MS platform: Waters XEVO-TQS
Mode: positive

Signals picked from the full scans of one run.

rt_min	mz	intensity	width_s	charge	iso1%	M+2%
10.34	820.529	9.5e6	28	-	-	-
10.34	711.334	9.0e6	47	-	-	-
10.34	820.017	8.3e6	22	-	-	-
10.34	496.454	8.1e6	47	-	-	-
10.39	794.222	1.2e7	25	-	-	-
10.39	808.560	1.1e7	32	-	-	-
10.39	808.112	1.0e7	25	-	-	-
10.39	808.496	1.0e7	41	-	-	-
10.39	609.817	9.9e6	98	-	-	-
10.39	798.575	9.6e6	645	-	-	-
10.39	610.137	9.0e6	82	-	-	-
10.39	460.543	7.5e6	38	-	-	-
10.44	808.432	1.1e7	28	-	-	-
10.44	797.807	9.9e6	98	-	-	-
10.44	609.689	9.4e6	66	-	-	-
10.44	753.770	9.2e6	237	-	-	-
10.44	798.703	8.5e6	35	-	-	-
10.49	820.401	1.0e7	25	-	-	-
10.49	609.625	1.0e7	101	-	-	-
10.49	666.720	9.7e6	54	-	-	-
10.49	518.090	9.5e6	73	-	-	-
10.49	808.048	9.0e6	25	-	-	-
10.55	822.577	1.2e7	44	-	-	-
10.55	822.385	1.1e7	41	-	-	-
10.55	808.624	1.1e7	25	-	-	-
10.55	822.449	1.1e7	38	-	-	-
10.55	610.009	9.1e6	133	-	-	-
10.60	822.321	1.2e7	44	-	-	-
10.60	822.257	1.2e7	38	-	-	-
10.60	797.871	1.0e7	184	-	-	-
10.60	562.578	1.0e7	158	-	-	-
10.60	822.129	9.9e6	47	-	-	-
10.60	822.513	9.8e6	28	-	-	-
10.60	797.743	9.3e6	54	-	-	-
10.60	430.265	9.2e6	38	-	-	-
10.60	709.477	9.1e6	51	-	-	-
10.60	711.270	8.2e6	47	-	-	-
10.65	518.474	1.2e7	247	-	-	-
10.65	822.641	1.1e7	35	-	-	-
10.65	796.399	1.0e7	19	-	-	-
10.65	460.352	1.0e7	95	-	-	-
10.65	798.511	9.7e6	199	-	-	-
10.65	496.390	9.5e6	32	-	-	-
10.65	610.073	9.3e6	133	-	-	-
10.65	609.753	8.8e6	104	-	-	-
10.70	518.410	1.2e7	231	-	-	-
10.70	822.193	9.5e6	35	-	-	-
10.70	326.626	9.3e6	28	-	-	-
10.70	822.769	9.0e6	19	-	-	-
10.70	798.639	8.6e6	63	-	-	-
10.70	609.561	8.1e6	25	-	-	-
10.76	583.957	1.1e7	22	-	-	-
10.76	387.888	9.7e6	92	-	-	-
10.76	516.682	9.7e6	104	-	-	-
10.76	540.046	9.4e6	184	-	-	-
10.81	540.622	9.6e6	161	-	-	-
10.86	628.315	9.4e6	76	-	-	-
10.86	528.524	8.8e6	38	-	-	-
10.97	496.134	8.9e6	41	-	-	-
10.97	487.941	8.0e6	54	-	-	-
11.02	518.154	9.5e6	149	-	-	-
11.02	754.474	9.3e6	114	-	-	-
11.02	445.693	7.8e6	22	-	-	-
11.07	609.689	7.9e6	25	-	-	-
11.13	562.129	9.8e6	133	-	-	-
11.13	474.562	8.8e6	51	-	-	-
11.13	488.453	7.0e6	44	-	-	-
11.18	518.538	8.8e6	35	-	-	-
11.18	540.814	7.9e6	19	-	-	-
11.23	518.346	1.1e7	199	-	-	-
11.23	562.065	1.0e7	187	-	-	-
11.23	628.443	9.4e6	57	-	-	-
11.23	430.137	8.2e6	19	-	-	-
11.23	534.669	7.9e6	38	-	-	-
11.28	240.586	7.0e6	16	-	-	-
11.34	496.198	8.8e6	117	-	-	-
11.39	388.592	8.5e6	54	-	-	-
11.39	460.608	7.3e6	28	-	-	-
11.44	496.070	8.0e6	60	-	-	-
11.50	528.076	8.6e6	19	-	-	-
11.50	628.123	8.2e6	38	-	-	-
11.50	628.187	7.8e6	35	-	-	-
11.55	473.986	9.0e6	82	-	-	-
11.65	490.565	1.0e7	285	-	-	-
11.65	496.134	7.8e6	47	-	-	-
11.71	528.396	8.9e6	111	-	-	-
11.71	628.507	8.3e6	76	-	-	-
11.71	496.518	7.9e6	47	-	-	-
11.71	561.937	7.3e6	41	-	-	-
11.76	606.104	8.4e6	66	-	-	-
11.76	528.652	7.6e6	47	-	-	-
11.81	517.962	8.8e6	70	-	-	-
11.81	430.393	7.5e6	41	-	-	-
11.86	606.168	1.2e7	85	-	-	-
11.86	606.296	1.1e7	142	-	-	-
11.86	709.477	9.8e6	123	-	-	-
11.86	628.251	9.5e6	117	-	-	-
11.86	460.095	9.3e6	95	-	-	-
11.86	539.982	7.8e6	19	-	-	-
11.92	628.379	9.1e6	101	-	-	-
11.92	539.918	8.8e6	54	-	-	-
11.92	628.635	7.7e6	70	-	-	-
11.97	474.562	8.7e6	28	-	-	-
11.97	684.195	7.3e6	35	-	-	-
12.02	326.561	1.0e7	193	-	-	-
12.02	528.588	8.5e6	57	-	-	-
12.08	584.725	9.5e6	158	-	-	-
12.08	446.525	7.7e6	57	-	-	-
12.08	540.686	7.4e6	38	-	-	-
12.13	628.187	9.1e6	28	-	-	-
12.13	334.820	8.8e6	108	-	-	-
12.13	583.957	8.4e6	19	-	-	-
12.18	584.917	8.0e6	79	-	-	-
12.23	584.789	7.5e6	63	-	-	-
12.29	578.708	7.9e6	25	-	-	-
12.29	606.104	7.7e6	25	-	-	-
12.39	181.239	1.1e7	152	-	-	-
12.39	180.599	1.0e7	95	-	-	-
12.39	388.592	8.3e6	79	-	-	-
12.39	570.643	7.5e6	57	-	-	-
12.44	180.919	1.5e7	161	-	-	-
12.44	181.303	1.0e7	85	-	-	-
12.50	139.561	1.4e7	193	-	-	-
12.50	181.111	1.3e7	171	-	-	-
12.50	180.791	1.2e7	139	-	-	-
12.50	628.443	9.9e6	92	-	-	-
12.50	584.085	9.1e6	171	-	-	-
12.50	684.002	7.5e6	32	-	-	-
12.55	180.855	1.3e7	177	-	-	-
12.55	305.692	9.4e6	184	-	-	-
12.55	487.941	8.8e6	89	-	-	-
12.55	711.270	7.9e6	35	-	-	-
12.60	570.451	8.4e6	60	-	-	-
12.60	570.579	7.8e6	19	-	-	-
12.66	570.515	8.5e6	32	-	-	-
12.71	180.727	1.2e7	165	-	-	-
12.71	140.329	1.1e7	95	-	-	-
12.71	240.586	8.8e6	32	-	-	-
12.71	430.201	8.5e6	25	-	-	-
12.71	752.426	7.7e6	22	-	-	-
12.71	622.682	7.7e6	19	-	-	-
12.76	752.362	8.1e6	44	-	-	-
12.81	181.175	1.3e7	168	-	-	-
12.81	473.986	8.9e6	41	-	-	-
12.81	711.334	6.9e6	66	-	-	-
12.87	180.983	1.4e7	177	-	-	-
12.87	180.663	1.1e7	123	-	-	-
12.92	517.962	7.9e6	25	-	-	-
12.92	496.518	7.8e6	47	-	-	-
12.97	539.982	9.3e6	41	-	-	-
12.97	570.515	9.1e6	32	-	-	-
12.97	578.708	7.3e6	28	-	-	-
13.03	539.854	8.3e6	92	-	-	-
13.03	387.824	8.3e6	66	-	-	-
13.08	528.588	8.5e6	73	-	-	-
13.13	584.853	9.7e6	114	-	-	-
13.13	570.259	9.6e6	54	-	-	-
13.24	606.488	9.2e6	165	-	-	-
13.24	628.699	7.9e6	41	-	-	-
13.29	606.552	9.5e6	142	-	-	-
13.29	445.757	9.3e6	184	-	-	-
13.34	570.579	7.6e6	35	-	-	-
13.39	430.329	9.6e6	98	-	-	-
13.39	628.635	9.3e6	22	-	-	-
13.39	798.575	9.0e6	60	-	-	-
13.39	570.387	8.5e6	152	-	-	-
13.45	496.198	9.9e6	22	-	-	-
13.45	562.642	7.2e6	19	-	-	-
13.55	583.829	7.9e6	32	-	-	-
13.61	754.474	8.9e6	73	-	-	-
13.61	528.076	8.2e6	32	-	-	-
13.66	752.362	8.1e6	25	-	-	-
13.71	496.326	9.4e6	47	-	-	-
13.71	562.578	8.8e6	25	-	-	-
13.71	540.814	7.2e6	28	-	-	-
13.76	446.525	8.0e6	35	-	-	-
13.76	606.616	7.7e6	38	-	-	-
13.82	533.645	9.7e6	180	-	-	-
13.82	528.140	9.3e6	190	-	-	-
13.87	517.962	8.2e6	57	-	-	-
13.92	562.065	8.0e6	35	-	-	-
13.92	118.113	7.1e6	35	-	-	-
13.92	578.708	6.8e6	32	-	-	-
14.03	334.820	7.8e6	19	-	-	-
14.03	325.921	7.8e6	35	-	-	-
14.08	488.005	7.9e6	70	-	-	-
14.08	430.265	7.8e6	44	-	-	-
14.08	584.981	7.1e6	25	-	-	-
14.13	518.538	1.1e7	35	-	-	-
14.13	570.259	8.1e6	22	-	-	-
14.19	496.454	9.0e6	171	-	-	-
14.19	628.635	8.5e6	47	-	-	-
14.29	570.323	8.0e6	19	-	-	-
14.29	561.873	7.9e6	38	-	-	-
14.40	528.076	7.8e6	28	-	-	-
14.50	528.716	7.9e6	22	-	-	-
14.61	362.794	7.5e6	16	-	-	-
14.66	628.443	8.9e6	51	-	-	-
14.66	534.669	7.3e6	28	-	-	-
14.77	496.006	6.8e6	25	-	-	-
